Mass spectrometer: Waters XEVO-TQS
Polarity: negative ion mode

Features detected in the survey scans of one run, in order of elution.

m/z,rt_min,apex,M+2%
477.699,1.23,4.3e6,-
135.719,1.23,4.2e6,-
479.299,1.23,3.6e6,-
449.597,1.23,2.6e6,-
498.375,1.23,2.5e6,-
94.616,1.23,2.3e6,-
220.676,1.23,1.6e6,-
146.795,1.27,6.5e6,-
146.731,1.27,6.4e6,-
146.923,1.27,6.3e6,-
147.115,1.27,5.7e6,-
167.987,1.27,5.5e6,-
167.859,1.27,5.3e6,-
147.051,1.27,5.1e6,-
498.631,1.27,4.8e6,-
311.133,1.27,4.0e6,-
450.942,1.27,3.7e6,-
478.979,1.27,3.5e6,-
168.115,1.27,3.5e6,-
168.243,1.27,3.3e6,-
498.567,1.27,3.2e6,-
167.923,1.27,3.2e6,-
146.475,1.27,3.0e6,-
220.996,1.27,2.9e6,-
168.051,1.27,2.8e6,-
147.308,1.27,2.7e6,-
172.020,1.27,2.3e6,-
450.558,1.32,8.2e6,-
136.040,1.32,5.7e6,-
168.179,1.32,4.6e6,-
147.244,1.32,4.0e6,-
479.107,1.32,3.5e6,-
236.937,1.32,2.7e6,-
165.106,1.32,2.7e6,-
237.065,1.32,2.0e6,-
499.143,1.32,1.9e6,-
288.023,1.32,1.8e6,-
136.168,1.36,6.1e6,-
135.911,1.36,5.6e6,-
180.215,1.36,3.8e6,-
478.787,1.36,3.5e6,-
136.104,1.36,3.5e6,-
180.023,1.36,3.3e6,-
94.680,1.36,3.1e6,-
135.591,1.36,2.9e6,-
217.859,1.36,2.8e6,-
478.531,1.41,6.7e6,-
135.847,1.41,4.7e6,-
135.783,1.41,4.5e6,-
478.659,1.41,4.3e6,-
135.655,1.41,4.1e6,-
451.390,1.41,3.4e6,-
196.860,1.41,3.0e6,-
157.103,1.41,2.8e6,-
137.064,1.41,2.3e6,-
632.476,1.41,2.0e6,-
298.586,1.41,1.8e6,-
165.170,1.45,4.0e6,-
478.851,1.45,3.1e6,-
283.926,1.45,2.9e6,-
159.088,1.45,2.7e6,-
158.511,1.45,2.3e6,-
217.987,1.45,2.2e6,-
233.160,1.45,2.1e6,-
136.808,1.45,2.1e6,-
168.819,1.45,2.0e6,-
233.096,1.45,2.0e6,-
299.290,1.45,1.8e6,-
288.151,1.45,1.8e6,-
420.919,1.45,1.6e6,-
576.212,1.45,1.6e6,-
179.382,1.49,1.1e7,-
172.404,1.49,3.9e6,-
179.639,1.49,3.4e6,-
179.959,1.49,3.1e6,-
232.967,1.49,3.0e6,-
299.226,1.49,2.9e6,-
173.236,1.49,2.7e6,-
169.139,1.49,2.6e6,-
310.813,1.49,2.6e6,-
339.109,1.49,2.4e6,-
287.703,1.49,2.2e6,-
233.031,1.49,2.2e6,-
171.572,1.49,2.1e6,-
479.619,1.49,1.9e6,-
218.243,1.49,1.7e6,-
450.366,1.54,8.9e6,-
450.750,1.54,4.6e6,-
114.656,1.54,3.6e6,-
298.778,1.54,3.3e6,-
158.768,1.54,3.0e6,-
196.924,1.54,2.9e6,-
171.060,1.54,2.9e6,-
325.089,1.54,2.6e6,-
421.176,1.54,2.4e6,-
284.438,1.54,2.4e6,-
287.959,1.54,2.0e6,-
268.818,1.54,2.0e6,-
165.298,1.54,2.0e6,-
200.509,1.54,1.7e6,-
450.494,1.58,7.8e6,-
477.763,1.58,6.7e6,-
268.882,1.58,2.7e6,-
499.015,1.58,2.7e6,-
264.849,1.58,2.6e6,-
325.025,1.58,2.5e6,-
253.133,1.58,2.4e6,-
264.977,1.58,2.0e6,-
118.817,1.58,1.8e6,-
58.442,1.63,9.9e6,-
477.955,1.63,6.8e6,-
159.152,1.63,3.5e6,-
115.232,1.63,2.5e6,-
499.143,1.63,2.0e6,-
478.019,1.67,7.3e6,-
478.339,1.67,7.2e6,-
477.891,1.67,6.6e6,-
450.878,1.67,3.3e6,-
164.593,1.67,2.1e6,-
116.448,1.67,2.0e6,-
399.219,1.67,2.0e6,-
118.945,1.67,1.9e6,-
216.322,1.67,1.8e6,-
264.785,1.67,1.4e6,-
450.237,1.71,1.1e7,-
449.917,1.71,9.7e6,-
450.173,1.71,9.7e6,-
478.403,1.71,9.1e6,-
450.109,1.71,8.5e6,-
450.302,1.71,8.3e6,-
449.725,1.71,6.1e6,-
114.912,1.71,3.6e6,-
95.192,1.71,3.2e6,-
479.363,1.71,2.9e6,-
157.039,1.71,2.1e6,-
246.796,1.71,1.8e6,-
450.045,1.76,8.4e6,-
450.430,1.76,8.1e6,-
449.661,1.76,6.1e6,-
179.575,1.76,3.5e6,-
133.158,1.76,3.1e6,-
132.902,1.76,3.0e6,-
133.094,1.76,2.3e6,-
256.526,1.76,1.9e6,-
339.045,1.76,1.6e6,-
450.686,1.80,4.4e6,-
133.223,1.80,2.3e6,-
479.683,1.80,2.0e6,-
114.464,1.80,2.0e6,-
147.308,1.80,1.9e6,-
399.091,1.80,1.7e6,-
240.906,1.80,1.5e6,-
451.454,1.85,4.7e6,-
479.171,1.85,3.2e6,-
158.896,1.85,2.4e6,-
132.966,1.85,2.4e6,-
132.838,1.85,2.1e6,-
132.774,1.85,2.0e6,-
632.540,1.85,1.9e6,-
498.567,1.85,1.6e6,-
133.030,1.89,3.3e6,-
478.915,1.89,3.1e6,-
310.877,1.89,2.1e6,-
132.582,1.89,2.0e6,-
124.131,1.89,2.0e6,-
217.923,1.89,1.9e6,-
119.201,1.89,1.9e6,-
125.668,1.89,1.7e6,-
115.040,1.93,3.8e6,-
479.491,1.93,3.6e6,-
632.156,1.93,2.2e6,-
180.343,1.93,1.9e6,-
283.990,1.93,1.8e6,-
241.162,1.93,1.6e6,-
479.555,1.98,3.0e6,-
451.582,1.98,2.9e6,-
398.707,1.98,2.2e6,-
324.577,1.98,1.8e6,-
478.083,2.02,7.3e6,-
451.326,2.02,3.1e6,-
256.334,2.02,2.5e6,-
135.719,2.02,2.3e6,-
398.899,2.02,1.6e6,-
451.070,2.06,4.9e6,-
499.015,2.06,2.5e6,-
150.445,2.06,2.4e6,-
126.052,2.06,2.2e6,-
124.067,2.06,1.8e6,-
478.275,2.11,8.5e6,-
449.789,2.11,7.8e6,-
478.595,2.11,5.2e6,-
451.006,2.11,4.7e6,-
451.198,2.11,3.5e6,-
114.592,2.11,2.9e6,-
170.676,2.11,2.5e6,-
478.147,2.15,7.4e6,-
168.755,2.15,3.8e6,-
168.819,2.15,3.3e6,-
169.011,2.15,3.1e6,-
256.142,2.15,3.0e6,-
